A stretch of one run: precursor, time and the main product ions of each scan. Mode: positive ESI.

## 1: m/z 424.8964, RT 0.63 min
strong (>30%): 90.9771 220.9344 288.9216
weak (<5%): 80.9483 158.9641 288.9537

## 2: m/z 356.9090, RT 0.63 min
strong (>30%): 90.9771 220.9344 288.9218
medium (5-30%): 333.8517
weak (<5%): 80.9485 287.8850 305.8570 315.8426

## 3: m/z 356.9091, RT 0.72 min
strong (>30%): 90.9771 220.9343 288.9215
weak (<5%): 287.8855

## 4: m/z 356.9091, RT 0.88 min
strong (>30%): 90.9771 220.9344 288.9220
medium (5-30%): 287.8853
weak (<5%): 315.8856

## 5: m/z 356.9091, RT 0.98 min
strong (>30%): 90.9771 220.9345 288.9220
medium (5-30%): 287.8851

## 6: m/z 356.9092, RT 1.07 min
strong (>30%): 90.9771 220.9345 288.9217
medium (5-30%): 287.8846

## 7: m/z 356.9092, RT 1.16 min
strong (>30%): 90.9771 220.9345 288.9217
medium (5-30%): 287.8852

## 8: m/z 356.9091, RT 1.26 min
strong (>30%): 90.9771 220.9345 288.9217
medium (5-30%): 287.8857

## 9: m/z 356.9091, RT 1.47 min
strong (>30%): 90.9771 220.9345 288.9218
medium (5-30%): 287.8857
weak (<5%): 315.8834

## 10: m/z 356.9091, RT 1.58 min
strong (>30%): 90.9772 220.9346 288.9218
weak (<5%): 287.8853 288.9539

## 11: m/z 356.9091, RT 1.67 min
strong (>30%): 90.9771 220.9345 288.9218
weak (<5%): 287.8851

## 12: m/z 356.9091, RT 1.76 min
strong (>30%): 90.9771 220.9344 288.9218
weak (<5%): 287.8851

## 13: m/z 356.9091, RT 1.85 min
strong (>30%): 90.9771 220.9344 288.9219
weak (<5%): 287.8846 288.8900

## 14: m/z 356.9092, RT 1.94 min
strong (>30%): 90.9771 220.9345 288.9219
weak (<5%): 287.8831

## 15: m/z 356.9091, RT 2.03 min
strong (>30%): 90.9772 220.9345 288.9219
medium (5-30%): 287.8843

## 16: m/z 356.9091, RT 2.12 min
strong (>30%): 90.9771 220.9344 288.9218
weak (<5%): 287.8856

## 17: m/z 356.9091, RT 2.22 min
strong (>30%): 90.9772 220.9346
medium (5-30%): 288.9219
weak (<5%): 287.8861

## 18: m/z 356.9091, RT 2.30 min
strong (>30%): 90.9771 220.9345 288.9219
medium (5-30%): 287.8851

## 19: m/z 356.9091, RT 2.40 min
strong (>30%): 90.9772 220.9346 288.9221
medium (5-30%): 287.8852

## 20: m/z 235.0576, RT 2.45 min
strong (>30%): 235.0575
medium (5-30%): 152.9474 170.9582 211.9272
weak (<5%): 76.0421 77.1084 84.9606 150.1312 160.1515 167.0223 181.9167

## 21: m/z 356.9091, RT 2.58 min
strong (>30%): 90.9771 220.9344 288.9218
medium (5-30%): 287.8847

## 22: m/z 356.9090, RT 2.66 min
strong (>30%): 90.9771 220.9343 288.9216
weak (<5%): 287.8846 308.3088

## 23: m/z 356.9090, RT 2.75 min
strong (>30%): 90.9771 220.9342 288.9214
weak (<5%): 287.8856

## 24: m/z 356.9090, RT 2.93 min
strong (>30%): 90.9771 220.9344 288.9217
medium (5-30%): 287.8854

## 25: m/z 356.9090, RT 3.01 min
strong (>30%): 90.9771 220.9344 288.9218
weak (<5%): 287.8833

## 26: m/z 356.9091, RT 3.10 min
strong (>30%): 90.9771 220.9344 288.9216
weak (<5%): 287.8847

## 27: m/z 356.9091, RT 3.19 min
strong (>30%): 90.9771 220.9344 288.9219
weak (<5%): 287.8856

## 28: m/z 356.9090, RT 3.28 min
strong (>30%): 90.9771 220.9344 288.9218
weak (<5%): 287.8842

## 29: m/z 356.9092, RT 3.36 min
strong (>30%): 90.9771 220.9344 288.9218
weak (<5%): 287.8854

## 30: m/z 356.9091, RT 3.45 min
strong (>30%): 90.9771 220.9344 288.9216
medium (5-30%): 287.8837

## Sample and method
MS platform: Q Exactive
Preparation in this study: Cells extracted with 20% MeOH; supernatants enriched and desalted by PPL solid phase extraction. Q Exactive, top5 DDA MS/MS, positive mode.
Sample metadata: run type: standard; method: Q Exactive, positive mode, top5 DDA
Project: Pseudonitzschia Cell Extracts 191228
Repository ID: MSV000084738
